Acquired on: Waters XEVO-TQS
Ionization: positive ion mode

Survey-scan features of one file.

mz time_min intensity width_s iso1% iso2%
402.227 6.99 1.6e7 156 - -
760.875 7.01 1.7e7 174 - -
267.602 7.03 3.6e7 246 - -
761.003 7.03 1.6e7 186 - -
359.594 7.03 1.6e7 7 - -
161.777 7.06 2.3e7 264 - -
179.062 7.08 4.7e7 210 - -
178.998 7.08 4.7e7 200 - -
179.190 7.08 4.6e7 208 - -
178.934 7.08 4.5e7 203 - -
178.806 7.08 4.5e7 211 - -
179.126 7.08 4.5e7 230 - -
178.870 7.08 4.4e7 187 - -
178.678 7.08 4.0e7 220 - -
179.254 7.08 3.9e7 198 - -
267.538 7.08 3.5e7 237 - -
178.614 7.08 3.1e7 221 - -
178.550 7.08 2.6e7 203 - -
179.382 7.08 1.7e7 186 - -
750.890 7.10 1.9e7 186 - -
162.289 7.10 1.6e7 45 - -
267.410 7.12 2.0e7 210 - -
179.318 7.19 2.9e7 221 - -
178.742 7.23 3.7e7 237 - -
162.225 7.30 2.0e7 236 - -
340.005 7.32 1.7e7 96 - -
161.584 7.32 1.6e7 57 - -
750.698 7.37 1.8e7 105 - -
751.146 7.37 1.6e7 100 - -
750.634 7.39 1.6e7 85 - -
161.969 7.41 2.1e7 268 - -
250.381 7.41 1.6e7 8 - -
751.082 7.46 1.8e7 143 - -
339.621 7.46 1.7e7 107 - -
145.131 7.54 1.5e7 117 - -
250.701 7.55 3.8e7 186 - -
251.085 7.55 3.5e7 208 - -
144.939 7.55 1.7e7 106 - -
252.493 7.61 2.6e7 181 - -
342.117 7.61 1.8e7 96 - -
709.862 7.61 1.5e7 17 - -
339.749 7.63 1.9e7 149 - -
339.493 7.63 1.6e7 73 - -
251.149 7.64 3.2e7 202 - -
252.557 7.64 2.9e7 198 - -
339.941 7.64 1.8e7 135 - -
341.349 7.64 1.7e7 117 - -
534.413 7.66 2.0e7 150 - -
710.310 7.66 1.6e7 11 - -
341.541 7.68 2.5e7 158 - -
339.557 7.68 1.7e7 84 - -
340.069 7.68 1.7e7 83 - -
252.941 7.72 3.4e7 201 - -
253.069 7.72 3.3e7 213 - -
750.826 7.72 1.8e7 206 - -
339.685 7.74 1.9e7 158 - -
622.426 7.74 1.7e7 144 - -
324.833 7.74 1.6e7 82 - -
250.509 7.75 2.8e7 189 - -
622.170 7.75 2.1e7 213 - -
622.234 7.75 2.1e7 186 - -
621.978 7.75 1.8e7 156 - -
621.786 7.75 1.7e7 131 - -
149.932 7.77 1.8e7 86 - -
117.793 7.79 1.8e7 76 - -
750.954 7.81 1.9e7 206 - -
150.060 7.81 1.8e7 90 - -
250.829 7.83 3.7e7 193 - -
252.621 7.83 2.9e7 205 - -
144.811 7.84 1.6e7 125 - -
324.705 7.84 1.6e7 81 - -
252.877 7.86 3.5e7 208 - -
324.769 7.86 1.7e7 82 - -
251.277 7.86 1.5e7 145 - -
118.241 7.88 2.0e7 121 - -
118.049 7.88 2.0e7 129 - -
117.985 7.88 1.9e7 123 - -
118.305 7.88 1.8e7 98 - -
750.762 7.88 1.7e7 134 - -
118.113 7.90 2.1e7 123 - -
252.429 7.90 2.1e7 153 - -
339.813 8.03 1.9e7 156 - -
117.857 8.04 1.7e7 94 - -
235.976 8.06 1.8e7 98 - -
577.876 8.08 1.9e7 185 - -
233.928 8.08 1.9e7 108 - -
233.608 8.08 1.9e7 90 - -
666.144 8.08 1.8e7 146 - -
577.748 8.08 1.7e7 111 - -
236.040 8.08 1.7e7 93 - -
489.733 8.08 1.6e7 100 - -
534.285 8.10 2.2e7 247 - -
235.912 8.15 1.9e7 102 - -
233.672 8.15 1.7e7 102 - -
578.196 8.17 2.1e7 241 - -
577.940 8.17 2.0e7 249 - -
235.720 8.17 1.7e7 104 - -
234.120 8.17 1.6e7 96 - -
710.054 8.19 1.6e7 102 - -
162.033 8.21 2.4e7 238 - -
117.921 8.21 1.9e7 114 - -
161.649 8.21 1.8e7 162 - -
534.029 8.23 2.1e7 252 - -
533.901 8.25 2.0e7 174 - -
235.656 8.25 1.7e7 99 - -
533.773 8.25 1.6e7 135 - -
446.013 8.25 1.5e7 123 - -
534.157 8.26 2.2e7 248 - -
534.221 8.26 2.1e7 256 - -
622.298 8.26 2.0e7 157 - -
534.349 8.26 1.9e7 257 - -
621.914 8.26 1.9e7 178 - -
234.056 8.28 1.8e7 102 - -
233.544 8.28 1.5e7 85 - -
489.797 8.32 1.6e7 127 - -
233.800 8.34 1.9e7 105 - -
577.812 8.34 1.8e7 143 - -
490.117 8.34 1.8e7 180 - -
622.106 8.35 2.1e7 237 - -
233.736 8.35 2.0e7 106 - -
233.992 8.35 1.8e7 105 - -
489.861 8.35 1.8e7 153 - -
236.104 8.35 1.6e7 82 - -
621.850 8.37 1.7e7 127 - -
666.016 8.39 1.6e7 110 - -
710.182 8.39 1.6e7 121 - -
490.437 8.41 1.6e7 105 - -
235.784 8.43 1.8e7 98 - -
233.864 8.45 2.0e7 114 - -
235.848 8.45 1.7e7 107 - -
179.190 8.46 4.0e7 105 - -
178.742 8.46 3.5e7 109 - -
178.678 8.46 3.3e7 94 - -
178.614 8.46 2.7e7 91 - -
161.841 8.46 2.2e7 240 - -
161.713 8.46 2.0e7 227 - -
666.272 8.46 1.9e7 138 - -
180.919 8.46 1.8e7 76 - -
180.791 8.46 1.7e7 76 - -
179.382 8.46 1.6e7 40 - -
578.132 8.48 2.2e7 249 - -
161.905 8.48 2.2e7 259 - -
118.177 8.48 2.1e7 116 - -
150.253 8.52 1.8e7 88 - -
710.310 8.52 1.5e7 78 - -
162.097 8.54 2.2e7 258 - -
533.837 8.54 2.0e7 154 - -
149.804 8.54 1.7e7 72 - -
149.740 8.55 1.7e7 68 - -
150.125 8.57 1.9e7 92 - -
578.452 8.57 1.8e7 146 - -
490.053 8.59 1.9e7 173 - -
490.373 8.59 1.8e7 134 - -
490.309 8.61 1.7e7 178 - -
150.189 8.65 1.9e7 83 - -
666.400 8.65 1.6e7 88 - -
489.925 8.68 1.9e7 189 - -
710.118 8.72 1.6e7 128 - -
490.181 8.75 1.9e7 197 - -
150.317 8.75 1.7e7 84 - -
181.047 8.81 2.0e7 79 - -
665.952 8.81 1.6e7 121 - -
446.141 8.81 1.5e7 117 - -
534.093 8.83 2.1e7 250 - -
622.042 8.83 2.1e7 215 - -
533.965 8.83 2.0e7 202 - -
622.362 8.83 1.9e7 161 - -
578.004 8.85 2.1e7 194 - -
149.996 8.85 1.9e7 88 - -
162.161 8.86 2.3e7 270 - -
149.868 8.86 1.8e7 86 - -
489.989 8.86 1.7e7 182 - -
578.324 8.88 2.1e7 187 - -
181.111 8.88 1.9e7 79 - -
490.245 8.88 1.8e7 187 - -
181.239 8.88 1.7e7 72 - -
666.208 8.90 1.8e7 170 - -
622.490 8.92 1.7e7 127 - -
178.870 8.94 3.7e7 102 - -
179.254 8.94 3.4e7 104 - -
178.550 8.94 2.2e7 79 - -
578.068 8.94 2.1e7 238 - -
180.983 8.94 1.9e7 79 - -
178.934 8.96 3.8e7 106 - -
578.260 8.96 2.1e7 246 - -
178.998 8.97 4.1e7 103 - -
179.062 8.97 3.9e7 105 - -
179.126 8.97 3.6e7 107 - -
178.806 8.97 3.6e7 103 - -
179.318 8.97 2.6e7 85 - -
180.855 8.97 1.9e7 76 - -
578.388 9.01 1.9e7 202 - -
253.197 9.05 2.4e7 202 - -
181.175 9.05 2.1e7 79 - -
666.336 9.05 1.8e7 116 - -
666.080 9.06 1.8e7 165 - -
253.261 9.10 1.7e7 130 - -
251.021 9.16 3.7e7 203 - -
251.213 9.16 2.4e7 197 - -
534.477 9.16 1.7e7 128 - -
324.641 9.16 1.7e7 17 - -
252.749 9.17 3.3e7 209 - -
324.833 9.17 1.6e7 12 - -
750.698 9.17 1.6e7 20 - -
250.893 9.19 3.8e7 201 - -
252.685 9.19 3.4e7 192 - -
250.573 9.19 3.3e7 201 - -
253.133 9.19 2.9e7 196 - -
611.033 9.19 2.3e7 14 - -
362.666 9.19 1.8e7 72 - -
324.769 9.19 1.8e7 15 - -
611.865 9.19 1.7e7 11 - -
250.957 9.21 3.8e7 191 - -
250.765 9.21 3.7e7 197 - -
253.005 9.21 3.4e7 208 - -
388.464 9.21 2.1e7 14 - -
611.161 9.21 1.9e7 12 - -
612.185 9.21 1.8e7 9 - -
611.929 9.21 1.8e7 11 - -
611.673 9.21 1.7e7 9 - -
611.481 9.21 1.6e7 7 - -
240.330 9.21 1.6e7 67 - -
252.813 9.23 3.5e7 205 - -
250.637 9.23 3.4e7 191 - -
341.925 9.23 2.6e7 37 - -
250.445 9.23 2.3e7 201 - -
388.400 9.23 1.9e7 39 - -
609.433 9.23 1.8e7 12 - -
612.121 9.23 1.8e7 12 - -
611.737 9.23 1.7e7 7 - -
684.899 9.25 1.2e8 20 - -
687.203 9.25 3.7e7 19 - -
687.267 9.25 3.3e7 21 - -
341.669 9.25 2.5e7 40 - -
687.651 9.25 2.2e7 9 - -
487.813 9.25 2.1e7 15 - -
339.877 9.25 2.0e7 34 - -
612.057 9.25 1.8e7 11 - -
611.545 9.25 1.6e7 9 - -
339.429 9.25 1.6e7 13 - -
611.353 9.25 1.6e7 10 - -
683.874 9.26 1.3e8 130 - -
683.938 9.26 1.3e8 127 - -
684.195 9.26 1.3e8 104 - -
684.002 9.26 1.3e8 127 - -
684.258 9.26 1.3e8 24 - -
684.387 9.26 1.3e8 17 - -
683.554 9.26 1.3e8 22 - -
684.322 9.26 1.3e8 22 - -
684.450 9.26 1.2e8 22 - -
684.835 9.26 1.2e8 19 - -
684.643 9.26 1.2e8 19 - -
684.771 9.26 1.2e8 17 - -
685.027 9.26 1.2e8 21 - -
684.579 9.26 1.1e8 19 - -
685.155 9.26 1.1e8 22 - -
685.411 9.26 9.9e7 17 - -
685.219 9.26 9.9e7 20 - -
685.987 9.26 9.7e7 17 - -
685.923 9.26 9.6e7 19 - -
685.283 9.26 9.2e7 21 - -
685.667 9.26 9.0e7 22 - -
685.347 9.26 9.0e7 20 - -
685.603 9.26 8.9e7 22 - -
686.115 9.26 8.9e7 17 - -
683.426 9.26 8.7e7 22 - -
686.179 9.26 8.5e7 17 - -
686.307 9.26 7.1e7 21 - -
686.435 9.26 5.9e7 21 - -
686.371 9.26 5.9e7 24 - -
686.499 9.26 5.3e7 16 - -
686.947 9.26 4.9e7 20 - -
686.563 9.26 4.8e7 20 - -
686.755 9.26 4.5e7 21 - -
687.139 9.26 4.5e7 16 - -
687.331 9.26 3.2e7 14 - -
687.459 9.26 2.6e7 12 - -
687.843 9.26 2.3e7 8 - -
687.779 9.26 2.2e7 11 - -
688.035 9.26 2.1e7 9 - -
687.971 9.26 2.1e7 9 - -
339.813 9.26 2.1e7 23 - -
688.163 9.26 2.0e7 9 - -
688.227 9.26 2.0e7 5 - -
339.621 9.26 1.9e7 26 - -
387.888 9.26 1.5e7 10 - -
683.746 9.28 1.3e8 104 - -
683.810 9.28 1.3e8 126 - -
684.066 9.28 1.3e8 132 - -
684.130 9.28 1.3e8 105 - -
683.682 9.28 1.3e8 106 - -
683.618 9.28 1.3e8 26 - -
684.706 9.28 1.2e8 19 - -
684.963 9.28 1.2e8 20 - -
684.514 9.28 1.2e8 22 - -
685.091 9.28 1.1e8 20 - -
683.490 9.28 1.1e8 17 - -
685.539 9.28 9.2e7 19 - -
685.731 9.28 9.2e7 19 - -
685.859 9.28 9.1e7 21 - -
685.475 9.28 9.1e7 21 - -
686.051 9.28 9.0e7 22 - -
685.795 9.28 8.9e7 23 - -
686.243 9.28 7.5e7 21 - -
686.691 9.28 4.7e7 19 - -
686.819 9.28 4.6e7 17 - -
686.883 9.28 4.4e7 22 - -
687.011 9.28 4.4e7 17 - -
687.075 9.28 4.2e7 19 - -
683.298 9.28 3.3e7 11 - -
341.733 9.28 2.8e7 32 - -
341.797 9.28 2.6e7 43 - -
341.861 9.28 2.6e7 33 - -
341.989 9.28 2.5e7 34 - -
687.523 9.28 2.4e7 12 - -
341.477 9.28 2.3e7 33 - -
687.715 9.28 2.2e7 10 - -
687.907 9.28 2.1e7 9 - -
341.413 9.28 2.1e7 34 - -
688.099 9.28 2.1e7 9 - -
339.941 9.28 2.0e7 25 - -
387.952 9.28 1.8e7 25 - -
757.867 9.30 1.3e8 39 - -
757.803 9.30 1.3e8 34 - -
757.739 9.30 1.3e8 31 - -
757.675 9.30 1.3e8 27 - -
757.611 9.30 1.3e8 25 - -
757.931 9.30 1.3e8 36 - -
758.123 9.30 1.3e8 30 - -
758.059 9.30 1.3e8 31 - -
757.995 9.30 1.3e8 36 - -
758.251 9.30 1.3e8 26 - -
758.187 9.30 1.3e8 27 - -
683.362 9.30 5.6e7 19 - -
686.627 9.30 4.7e7 19 - -
687.395 9.30 2.9e7 14 - -
342.053 9.30 2.3e7 24 - -
687.587 9.30 2.1e7 10 - -
339.557 9.30 1.8e7 20 - -
759.147 9.32 1.3e8 22 - -
759.019 9.32 1.3e8 22 - -
758.955 9.32 1.3e8 22 - -
758.891 9.32 1.3e8 22 - -
758.827 9.32 1.3e8 23 - -
758.763 9.32 1.3e8 22 - -
758.699 9.32 1.3e8 22 - -
758.635 9.32 1.3e8 22 - -
758.571 9.32 1.3e8 23 - -
759.083 9.32 1.3e8 22 - -
758.507 9.32 1.3e8 23 - -
757.547 9.32 1.3e8 24 - -
757.483 9.32 1.3e8 21 - -
758.443 9.32 1.3e8 24 - -
758.315 9.32 1.3e8 23 - -
758.379 9.32 1.3e8 23 - -
341.605 9.32 2.7e7 35 - -
270.226 9.32 2.0e7 58 - -
762.795 9.32 1.9e7 7 - -
759.787 9.34 1.3e8 21 - -
759.659 9.34 1.3e8 21 - -
759.595 9.34 1.3e8 19 - -
759.531 9.34 1.3e8 19 - -
759.403 9.34 1.3e8 20 - -
759.211 9.34 1.3e8 20 - -
759.851 9.34 1.3e8 21 - -
760.043 9.34 1.3e8 21 - -
759.979 9.34 1.3e8 19 - -
759.915 9.34 1.3e8 21 - -
759.723 9.34 1.3e8 20 - -
760.811 9.34 9.4e7 15 - -
761.131 9.34 8.7e7 15 - -
761.195 9.34 8.1e7 15 - -
798.447 9.34 2.8e7 17 - -
339.685 9.34 2.2e7 25 - -
341.349 9.34 1.9e7 30 - -
759.339 9.36 1.3e8 20 - -
759.275 9.36 1.3e8 20 - -
760.235 9.36 1.3e8 16 - -
760.171 9.36 1.3e8 17 - -
760.107 9.36 1.3e8 20 - -
757.419 9.36 1.3e8 17 - -
760.299 9.36 1.3e8 16 - -
757.355 9.36 1.1e8 15 - -
760.555 9.36 1.0e8 15 - -
760.875 9.36 9.9e7 15 - -
761.003 9.36 9.0e7 15 - -
761.451 9.36 5.8e7 16 - -
761.643 9.36 5.3e7 15 - -
761.579 9.36 4.8e7 15 - -
762.155 9.36 4.6e7 14 - -
761.835 9.36 4.6e7 15 - -
762.219 9.36 4.1e7 15 - -
799.087 9.36 3.7e7 16 - -
762.283 9.36 3.6e7 16 - -
799.599 9.36 3.0e7 14 - -
799.663 9.36 2.9e7 12 - -
762.347 9.36 2.8e7 16 - -
799.727 9.36 2.7e7 12 - -
800.751 9.36 2.5e7 9 - -
516.554 9.36 2.4e7 32 - -
